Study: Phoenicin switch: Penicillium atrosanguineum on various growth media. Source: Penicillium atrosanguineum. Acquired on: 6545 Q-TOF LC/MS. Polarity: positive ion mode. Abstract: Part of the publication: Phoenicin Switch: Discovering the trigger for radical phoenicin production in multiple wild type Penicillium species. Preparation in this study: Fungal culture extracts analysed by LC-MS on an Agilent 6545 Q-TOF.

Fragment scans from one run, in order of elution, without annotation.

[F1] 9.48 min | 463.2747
55.0543 (I=31)
131.0465 (I=19)
323.2425 (I=5)
355.2220 (I=100)
356.2219 (I=18)

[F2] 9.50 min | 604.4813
131.0820 (I=8)
151.1077 (I=12)
264.1687 (I=5)
350.2683 (I=6)
376.2883 (I=3)
394.2303 (I=3)
462.2884 (I=14)
586.4711 (I=5)
604.4903 (I=100)

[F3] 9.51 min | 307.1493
57.0696 (I=3)
97.0995 (I=3)
151.1460 (I=2)
175.0391 (I=23)
187.0379 (I=2)
271.1316 (I=27)
289.1431 (I=100)
290.1453 (I=4)

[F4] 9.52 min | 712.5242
60.0431 (I=8)
238.2154 (I=11)
252.2325 (I=8)
259.2402 (I=10)
262.2531 (I=7)
276.2678 (I=20)
294.2778 (I=7)
334.2699 (I=10)
348.2859 (I=7)
352.2838 (I=13)
484.4427 (I=8)
496.4503 (I=25)
514.4613 (I=84)
515.4629 (I=10)
532.4718 (I=100)
533.4775 (I=5)
694.5248 (I=100)
695.5233 (I=8)

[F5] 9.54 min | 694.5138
514.4506 (I=52)
532.4719 (I=100)
690.3620 (I=13)

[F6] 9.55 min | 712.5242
60.0430 (I=6)
238.2144 (I=31)
245.2247 (I=6)
262.2546 (I=10)
276.2670 (I=17)
300.2897 (I=9)
336.2810 (I=6)
352.2858 (I=18)
484.4471 (I=6)
496.4501 (I=34)
497.4577 (I=7)
502.4654 (I=8)
514.4620 (I=50)
516.4742 (I=12)
532.4716 (I=81)
533.4702 (I=12)
694.5253 (I=100)
695.5239 (I=13)

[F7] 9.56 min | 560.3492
57.0685 (I=31)
69.0711 (I=10)
71.0869 (I=13)
133.0999 (I=25)
134.0458 (I=50)
176.1203 (I=9)
239.1774 (I=13)
301.1797 (I=9)
312.1279 (I=11)
335.2690 (I=11)
391.2985 (I=13)
393.3119 (I=22)
401.3026 (I=19)
409.3035 (I=23)
427.3167 (I=50)
428.3293 (I=10)
542.3499 (I=17)
560.3561 (I=100)

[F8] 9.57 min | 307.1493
175.0352 (I=4)
176.0408 (I=4)
193.0484 (I=5)
271.1338 (I=12)
289.1434 (I=100)
290.1498 (I=4)
307.1533 (I=73)

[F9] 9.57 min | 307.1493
175.0399 (I=15)
187.0362 (I=2)
203.0678 (I=3)
229.0828 (I=3)
243.1386 (I=2)
271.1318 (I=14)
289.1430 (I=100)
290.1439 (I=2)

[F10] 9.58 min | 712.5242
258.2351 (I=4)
496.4564 (I=2)
514.4607 (I=4)
532.4735 (I=43)
533.4764 (I=5)
544.0073 (I=3)
550.4851 (I=6)
694.5241 (I=100)
695.5251 (I=11)
696.3505 (I=2)

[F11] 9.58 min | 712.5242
131.0860 (I=6)
235.2387 (I=7)
238.2165 (I=8)
252.2334 (I=9)
262.2513 (I=19)
264.2286 (I=7)
276.2615 (I=5)
468.4586 (I=6)
484.4485 (I=10)
496.4486 (I=31)
497.4504 (I=6)
514.4600 (I=64)
515.4634 (I=5)
516.4793 (I=14)
532.4713 (I=100)
533.4697 (I=10)
694.5193 (I=75)
695.5179 (I=9)

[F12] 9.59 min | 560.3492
57.0697 (I=10)
69.0683 (I=22)
95.0837 (I=18)
102.0901 (I=18)
134.0448 (I=29)
172.0615 (I=6)
257.1861 (I=13)
283.1681 (I=16)
310.2614 (I=18)
317.2405 (I=9)
393.3136 (I=28)
399.3139 (I=14)
401.2954 (I=8)
427.3189 (I=87)
488.3345 (I=6)
542.3491 (I=25)
543.3564 (I=10)
560.3572 (I=100)

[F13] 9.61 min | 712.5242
514.4610 (I=11)
532.4696 (I=49)
533.4773 (I=4)
550.4803 (I=14)
694.5238 (I=100)
695.5293 (I=6)
695.5947 (I=2)
712.5302 (I=8)

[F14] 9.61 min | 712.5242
238.2166 (I=5)
252.2321 (I=19)
262.2526 (I=25)
276.2663 (I=8)
349.2944 (I=8)
366.2700 (I=5)
442.3118 (I=7)
457.4345 (I=5)
484.4555 (I=4)
485.4586 (I=5)
496.4551 (I=13)
502.4687 (I=15)
514.4612 (I=64)
516.4734 (I=8)
532.4724 (I=100)
533.4781 (I=7)
694.5245 (I=68)
695.5225 (I=21)

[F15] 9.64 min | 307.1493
43.0539 (I=2)
58.0381 (I=3)
170.1044 (I=2)
175.0386 (I=16)
187.0356 (I=8)
201.0539 (I=2)
271.1344 (I=13)
289.1430 (I=100)

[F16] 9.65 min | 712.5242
298.2405 (I=14)
468.4547 (I=19)
497.4274 (I=13)
514.4597 (I=18)
532.4716 (I=49)
550.4950 (I=20)
551.2333 (I=4)
694.5248 (I=100)
694.5703 (I=10)
695.1171 (I=3)
695.5321 (I=13)

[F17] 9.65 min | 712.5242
61.0293 (I=6)
252.2322 (I=38)
262.2501 (I=22)
270.2502 (I=12)
300.2921 (I=14)
325.8995 (I=8)
468.4569 (I=15)
484.4552 (I=6)
496.4485 (I=14)
502.4582 (I=14)
514.4606 (I=96)
515.4637 (I=13)
532.4709 (I=96)
532.7038 (I=5)
533.4650 (I=5)
676.5209 (I=7)
694.5223 (I=100)
695.5314 (I=22)

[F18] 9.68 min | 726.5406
175.1450 (I=5)
205.1938 (I=3)
252.2307 (I=15)
259.2419 (I=16)
276.2681 (I=27)
277.2513 (I=6)
294.2772 (I=3)
308.2561 (I=7)
366.2978 (I=16)
456.3265 (I=3)
482.4700 (I=3)
510.4639 (I=30)
528.4763 (I=73)
530.4955 (I=8)
546.4879 (I=87)
547.4921 (I=8)
708.5405 (I=100)
709.5413 (I=8)

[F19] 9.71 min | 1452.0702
546.4810 (I=7)
564.4884 (I=6)
708.5421 (I=33)
726.5514 (I=100)
727.5509 (I=7)

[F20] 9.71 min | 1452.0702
348.2896 (I=3)
528.4763 (I=3)
546.4861 (I=21)
547.4868 (I=2)
564.4987 (I=11)
708.5406 (I=100)
709.5511 (I=12)
726.5516 (I=66)
727.5560 (I=10)
888.6067 (I=2)

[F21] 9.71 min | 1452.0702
55.0530 (I=2)
153.1627 (I=2)
221.2271 (I=3)
252.2308 (I=7)
259.2417 (I=2)
276.2679 (I=4)
277.2528 (I=2)
366.2969 (I=4)
510.4669 (I=6)
528.4786 (I=18)
546.4868 (I=50)
547.4922 (I=3)
564.5010 (I=4)
708.5399 (I=100)
709.5399 (I=10)

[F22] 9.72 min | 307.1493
163.0363 (I=4)
193.0507 (I=3)
271.1329 (I=10)
289.1429 (I=100)
290.1451 (I=6)
307.1526 (I=77)

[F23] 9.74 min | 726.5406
252.2311 (I=17)
259.2422 (I=7)
276.2679 (I=19)
277.2531 (I=3)
294.2770 (I=3)
308.2566 (I=3)
348.2895 (I=4)
366.3004 (I=14)
482.4713 (I=3)
510.4661 (I=25)
516.4809 (I=3)
528.4770 (I=56)
529.4766 (I=3)
530.4923 (I=8)
546.4877 (I=86)
547.4928 (I=3)
708.5406 (I=100)
709.5441 (I=4)

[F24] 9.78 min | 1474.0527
577.5880 (I=6)
744.3006 (I=4)
748.5325 (I=75)
749.0962 (I=2)
749.5266 (I=11)
749.5525 (I=6)
1469.5798 (I=8)
1474.0680 (I=100)

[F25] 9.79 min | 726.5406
60.0433 (I=5)
102.0908 (I=5)
252.2299 (I=18)
259.2400 (I=11)
276.2689 (I=20)
308.2564 (I=5)
348.2897 (I=6)
366.2999 (I=15)
482.4667 (I=5)
498.4669 (I=7)
510.4686 (I=25)
516.4786 (I=5)
528.4778 (I=67)
530.4909 (I=11)
546.4880 (I=90)
547.4916 (I=6)
708.5404 (I=100)
709.5460 (I=8)

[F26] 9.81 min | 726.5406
59.0491 (I=7)
135.1173 (I=4)
252.2299 (I=20)
259.2402 (I=12)
270.2398 (I=5)
276.2681 (I=34)
308.2560 (I=10)
348.2889 (I=7)
360.2913 (I=5)
366.3003 (I=23)
482.4689 (I=4)
510.4677 (I=34)
528.4772 (I=69)
530.4885 (I=14)
546.4853 (I=92)
547.4832 (I=11)
708.5377 (I=100)
709.5400 (I=8)

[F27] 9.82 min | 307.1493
83.0833 (I=3)
175.0380 (I=12)
187.0384 (I=8)
189.0548 (I=2)
201.0535 (I=2)
207.0620 (I=4)
271.1329 (I=11)
289.1428 (I=100)
290.1451 (I=6)
307.1526 (I=4)

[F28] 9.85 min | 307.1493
95.0840 (I=3)
151.1466 (I=4)
175.0387 (I=14)
187.0369 (I=4)
189.0550 (I=2)
191.0351 (I=2)
201.0538 (I=5)
201.0873 (I=3)
215.0697 (I=5)
261.1474 (I=6)
271.1319 (I=21)
289.1432 (I=100)

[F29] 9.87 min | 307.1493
189.0500 (I=3)
219.0624 (I=2)
271.1289 (I=11)
289.1434 (I=100)
289.2673 (I=2)
290.1379 (I=2)
307.1538 (I=57)

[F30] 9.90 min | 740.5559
259.2406 (I=8)
266.2461 (I=9)
276.2677 (I=25)
318.2755 (I=3)
362.3046 (I=6)
380.3156 (I=11)
456.3225 (I=3)
496.4867 (I=7)
512.4724 (I=3)
524.4810 (I=27)
530.4891 (I=4)
542.4943 (I=53)
543.4972 (I=5)
544.5105 (I=9)
560.5027 (I=67)
561.5048 (I=4)
722.5541 (I=100)
723.5680 (I=3)
